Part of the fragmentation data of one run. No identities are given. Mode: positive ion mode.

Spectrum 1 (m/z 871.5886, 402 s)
[226.9567,836]; [346.2291,788]; [363.0768,803]; [372.2130,788]; [416.1772,803]; [533.2573,3647]; [534.2579,932]; [535.2734,1607]; [555.2716,788]; [592.2617,5253]; [593.2731,10000]; [594.2776,7744]; [595.2762,1157]; [670.9247,788]; [718.7085,1141]; [760.4651,788]; [794.6409,852]; [869.4476,1012]

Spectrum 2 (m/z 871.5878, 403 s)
[158.9667,1029]; [200.0468,885]; [345.1822,902]; [439.2543,1047]; [458.1458,974]; [520.2896,1372]; [533.2617,4349]; [534.2518,1390]; [536.8313,885]; [544.3607,885]; [592.2707,6284]; [593.2731,10000]; [594.2777,6820]; [595.2714,2112]; [597.2877,993]; [668.8134,974]; [797.3878,939]; [854.1525,902]

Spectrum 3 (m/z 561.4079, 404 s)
[69.8829,9019]; [158.9793,9179]; [185.1391,7867]; [220.9329,10000]; [223.1693,7376]; [238.1242,7216]; [261.1603,9019]; [279.2308,8197]; [297.1985,9019]; [313.1710,9675]; [333.3738,7216]; [367.2191,7541]; [399.0102,6885]; [424.9007,7216]; [446.8666,7376]; [448.2520,6720]; [487.1916,8197]; [559.5109,7216]

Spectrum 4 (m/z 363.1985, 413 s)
[108.0887,1966]; [123.0482,2336]; [135.0569,3851]; [186.2075,2007]; [207.1350,1925]; [207.8059,2376]; [226.9517,2786]; [232.9343,1925]; [235.0931,2295]; [263.1421,1966]; [263.1945,1925]; [286.3080,2992]; [323.1953,10000]; [324.2011,2663]; [343.1253,2049]; [351.1651,2007]; [360.2404,2458]; [361.2364,3441]

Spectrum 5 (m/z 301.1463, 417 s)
[119.0867,3446]; [133.1060,4207]; [135.0872,4758]; [137.0980,5239]; [173.1370,3586]; [182.8820,4412]; [204.0984,3378]; [213.1074,3722]; [219.1380,3516]; [239.1889,3722]; [242.1246,3861]; [243.1198,4618]; [271.1384,3722]; [281.2534,4067]; [285.2229,4618]; [299.1601,4688]; [299.1972,10000]; [299.2330,3446]

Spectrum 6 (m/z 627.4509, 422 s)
[139.0098,1068]; [211.1446,899]; [259.1375,861]; [323.1958,1816]; [325.1714,1442]; [325.2125,10000]; [326.1591,2791]; [326.2191,3633]; [327.1545,2939]; [327.2261,1367]; [329.2976,861]; [335.2040,1068]; [343.2194,2079]; [344.2126,1461]; [345.2299,861]; [401.2155,917]; [460.1969,955]; [572.7611,1255]

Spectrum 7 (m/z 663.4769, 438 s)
[105.0661,8307]; [175.1460,7691]; [207.1177,8463]; [245.1939,7691]; [256.1886,7386]; [288.9253,7536]; [294.9447,7386]; [301.1424,9539]; [314.1189,9228]; [317.2097,7386]; [351.2619,8152]; [365.2114,8612]; [472.8098,7536]; [537.1951,7691]; [541.3273,7386]; [619.3920,10000]; [659.9016,7996]; [660.3490,9689]

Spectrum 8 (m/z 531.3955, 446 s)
[137.0246,5479]; [195.1004,6433]; [195.1365,6311]; [199.1664,5717]; [224.1723,6073]; [270.1394,6192]; [299.0851,5835]; [299.2090,10000]; [337.1768,6433]; [360.1738,5479]; [373.1584,6790]; [385.2001,6552]; [433.2302,5598]; [445.9832,6073]; [490.0554,5598]; [493.0341,5835]; [528.4019,5598]; [529.2811,8573]

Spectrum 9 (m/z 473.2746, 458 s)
[156.1015,7154]; [161.0617,5231]; [166.1347,5046]; [174.0654,5595]; [245.1306,5138]; [265.1169,10000]; [266.1279,5411]; [291.1360,7800]; [292.1382,9723]; [293.1553,5138]; [314.3560,5503]; [353.1131,5323]; [387.1487,5138]; [392.4064,5503]; [446.7157,5411]; [456.2652,5687]; [471.2480,6236]; [471.2792,9631]

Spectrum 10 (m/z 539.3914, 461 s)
[221.1403,710]; [225.0466,584]; [230.0547,561]; [267.9460,619]; [273.1184,596]; [281.1886,10000]; [282.1913,2966]; [283.1919,916]; [283.9706,527]; [299.2009,1638]; [341.8586,676]; [350.1704,515]; [424.8658,561]; [438.7292,665]; [495.2693,550]; [520.2628,561]; [537.2393,630]; [537.2818,676]

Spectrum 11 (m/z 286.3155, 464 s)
[148.1115,4082]; [149.0941,4693]; [158.0894,3674]; [177.0953,4082]; [183.0324,3470]; [191.0621,3809]; [197.1154,3605]; [211.1560,3878]; [220.9325,5442]; [229.1287,6533]; [247.1706,3536]; [253.1996,4831]; [258.2186,4082]; [261.1020,3878]; [278.7383,3470]; [283.8626,3809]; [284.2932,5987]; [284.3309,10000]

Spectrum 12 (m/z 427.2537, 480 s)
[98.9834,4034]; [139.0736,4034]; [177.1647,4623]; [201.9179,4286]; [203.0934,4706]; [216.9545,5546]; [217.1158,4454]; [226.9535,10000]; [265.1613,4203]; [288.9257,9914]; [296.1397,4203]; [327.2069,4117]; [364.6953,4117]; [381.2851,6303]; [394.1316,4117]; [417.8349,4454]; [425.2378,6640]; [425.2676,4957]

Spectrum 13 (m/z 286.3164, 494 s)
[103.0758,3656]; [107.0911,3507]; [109.1052,7386]; [115.9810,3507]; [121.0971,3882]; [139.1032,3583]; [174.1064,3434]; [191.0892,3656]; [212.1485,4031]; [213.8682,4479]; [220.9303,10000]; [233.1065,3806]; [240.7379,3507]; [241.1148,4180]; [243.1868,4329]; [267.2997,3955]; [268.0650,3507]; [281.9601,4031]

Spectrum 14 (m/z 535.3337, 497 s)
[126.0292,6201]; [155.0340,4501]; [165.1312,4501]; [220.9331,5200]; [223.0981,5100]; [245.1102,4501]; [287.1154,5200]; [298.1156,5402]; [356.2566,5100]; [365.0257,5100]; [392.9033,4900]; [409.1834,4601]; [447.2752,5300]; [463.3005,10000]; [464.3033,6400]; [464.8765,4800]; [507.2930,6400]; [519.2916,4601]

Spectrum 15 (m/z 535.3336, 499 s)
[158.9643,3774]; [175.2016,3005]; [199.0554,6923]; [223.1338,3146]; [228.1026,3355]; [238.9390,3146]; [271.1057,3705]; [282.2826,3355]; [300.2053,3285]; [307.1178,3424]; [385.7908,3916]; [444.7699,3705]; [463.3000,10000]; [472.7976,3635]; [506.5797,3216]; [523.8235,3635]; [531.2982,3496]; [533.2748,6010]

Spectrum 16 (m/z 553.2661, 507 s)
[122.0916,7669]; [135.0511,9670]; [140.0723,7834]; [204.1575,8168]; [241.1523,8668]; [259.1082,7834]; [263.1221,9171]; [276.1620,8668]; [299.9456,9332]; [414.2238,9171]; [440.6558,8668]; [444.8271,9670]; [468.8615,9501]; [482.8943,8004]; [487.3000,10000]; [506.3808,7834]; [507.3083,8168]; [537.3840,9501]

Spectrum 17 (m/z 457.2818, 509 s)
[135.0834,4666]; [163.0348,4666]; [185.1331,4764]; [208.1268,4666]; [211.1412,5907]; [248.0817,5239]; [261.1531,4764]; [297.1359,4764]; [301.1878,6285]; [354.1508,4953]; [389.1902,6480]; [413.1858,6858]; [414.1885,5907]; [419.2539,6952]; [433.2665,6379]; [454.9973,5047]; [455.2466,7431]; [455.3388,10000]

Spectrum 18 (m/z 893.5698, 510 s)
[161.0588,1259]; [255.0748,1213]; [345.1559,1190]; [377.1213,1213]; [427.2488,1396]; [457.2696,1418]; [473.0738,1167]; [492.2255,1785]; [534.2145,1099]; [539.2402,6226]; [540.2437,2266]; [615.2516,1373]; [717.1780,1144]; [778.5196,1190]; [801.7488,1190]; [824.2734,1121]; [827.2820,1396]; [893.5599,10000]

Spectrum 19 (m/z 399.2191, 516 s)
[151.0277,2647]; [152.0740,2598]; [159.0820,2746]; [198.0920,2647]; [253.1615,3237]; [258.1602,10000]; [259.1614,3874]; [270.1393,2942]; [275.1809,2697]; [276.1724,2647]; [308.1890,2795]; [312.1958,2697]; [343.2281,3628]; [344.2210,3776]; [378.7658,3139]; [386.7720,2647]; [390.2558,2746]; [397.2719,5393]

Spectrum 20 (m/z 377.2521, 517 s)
[142.0773,3101]; [156.1358,10000]; [181.0533,3410]; [203.9361,3179]; [222.9877,3179]; [248.0383,4341]; [285.1754,3643]; [300.1495,4030]; [301.1435,3565]; [303.2333,3798]; [314.6730,3256]; [317.2735,3643]; [328.1896,4030]; [337.2205,5039]; [338.2061,5349]; [345.2299,3332]; [354.1889,3101]; [357.0490,4108]

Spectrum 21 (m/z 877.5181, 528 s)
[226.9505,2084]; [241.1774,1205]; [428.8166,1052]; [461.2263,2295]; [520.2389,2008]; [533.2524,1224]; [534.2547,3787]; [535.2617,1702]; [593.2728,2659]; [594.2734,10000]; [595.2805,6694]; [596.2801,1052]; [683.2717,1033]; [831.8047,1033]; [873.5769,10000]; [874.5839,2659]; [875.5011,1338]; [875.5682,1682]

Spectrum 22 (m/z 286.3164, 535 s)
[98.9752,2233]; [107.0914,2010]; [109.0675,2366]; [133.0992,2054]; [135.1195,2277]; [137.9791,2143]; [161.0961,3082]; [173.1392,2054]; [193.0815,2366]; [217.1151,2187]; [220.9326,7279]; [233.1194,2590]; [234.0381,2366]; [244.1197,2233]; [268.1799,2143]; [268.3136,2500]; [277.1887,2456]; [284.2959,10000]

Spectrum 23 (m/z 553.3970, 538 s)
[165.0907,5706]; [219.1352,3583]; [259.1636,2583]; [275.1599,4165]; [285.1808,10000]; [287.1859,2708]; [329.2011,3166]; [353.2508,2791]; [354.2549,3082]; [397.2675,7790]; [398.2708,2625]; [479.3419,2583]; [485.3031,3001]; [521.3703,3040]; [535.3792,3915]; [536.3943,2708]; [550.3725,3166]; [551.3914,3124]

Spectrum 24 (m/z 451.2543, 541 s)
[125.1396,4845]; [155.0565,4532]; [158.9595,5704]; [239.1517,3985]; [268.1712,4296]; [299.2065,4063]; [330.1877,4376]; [331.8282,4063]; [342.2530,5311]; [356.7757,4218]; [378.7206,3905]; [407.6572,4063]; [419.2358,5155]; [431.3196,4141]; [437.3426,5078]; [444.8126,4141]; [449.2835,7112]; [449.3293,10000]

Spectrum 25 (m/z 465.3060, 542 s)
[102.0644,5645]; [159.0772,4950]; [167.1501,5050]; [236.9646,5249]; [241.1252,5249]; [251.1132,5249]; [268.2945,5545]; [303.1921,7130]; [345.7075,6239]; [355.7643,5345]; [359.1624,5645]; [380.2979,5249]; [397.2717,6734]; [400.9249,5249]; [408.2260,10000]; [425.1240,5249]; [425.8712,5050]; [463.3213,6435]

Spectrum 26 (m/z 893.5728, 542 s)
[158.9743,1012]; [226.9510,856]; [321.0251,914]; [344.1291,1012]; [375.2533,856]; [407.2505,895]; [421.3241,973]; [465.3112,1245]; [510.1516,1031]; [520.2669,895]; [539.2411,10000]; [540.2450,5156]; [541.2470,2705]; [542.2359,1206]; [543.2746,973]; [615.2521,2316]; [616.2535,1537]; [891.7045,1109]

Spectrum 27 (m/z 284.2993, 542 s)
[113.1397,9402]; [171.1104,6998]; [181.1124,7401]; [181.1579,9598]; [191.1672,9402]; [200.9289,8200]; [207.2125,8200]; [215.0527,9402]; [215.1549,7401]; [244.1201,10000]; [264.8206,8200]; [265.1803,7999]; [282.1420,7401]

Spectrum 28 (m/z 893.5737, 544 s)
[135.0001,943]; [207.0714,960]; [227.0836,909]; [244.2343,976]; [255.0900,943]; [288.9178,943]; [305.1697,1044]; [362.9318,1044]; [368.6992,1044]; [435.2946,1279]; [455.3792,1415]; [535.1981,875]; [538.2322,909]; [539.2360,10000]; [540.2396,3923]; [541.2329,1044]; [615.2489,1061]; [616.2621,1128]

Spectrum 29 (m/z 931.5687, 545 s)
[147.0811,5584]; [177.0552,5815]; [215.0957,7214]; [225.0755,5815]; [226.9465,8140]; [285.1143,6864]; [291.1517,7444]; [291.1755,6979]; [293.1351,6049]; [297.1536,5584]; [429.2402,8728]; [465.2873,10000]; [494.5471,5934]; [497.2137,5699]; [520.8055,5699]; [597.3615,5934]; [879.8951,6049]; [927.5999,6280]

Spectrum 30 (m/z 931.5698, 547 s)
[151.0767,6506]; [165.0849,6384]; [236.2604,6506]; [245.1598,6988]; [262.1099,6506]; [357.2298,6384]; [359.2189,10000]; [364.2765,8311]; [381.2299,6744]; [395.1603,6506]; [395.2498,7591]; [443.2122,6506]; [501.2889,6506]; [649.2032,7591]; [655.7974,7830]; [665.8412,6263]; [857.7393,7591]; [929.6121,7591]

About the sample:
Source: Cyanobacteria
Acquired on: maXis
Study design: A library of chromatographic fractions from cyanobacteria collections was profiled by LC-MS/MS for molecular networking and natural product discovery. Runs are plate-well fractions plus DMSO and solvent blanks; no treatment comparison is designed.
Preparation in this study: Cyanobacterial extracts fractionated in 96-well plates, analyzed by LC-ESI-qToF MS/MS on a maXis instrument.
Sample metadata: method: LC-ESI-qToF MS/MS, maXis
Title: Cyanobacteria
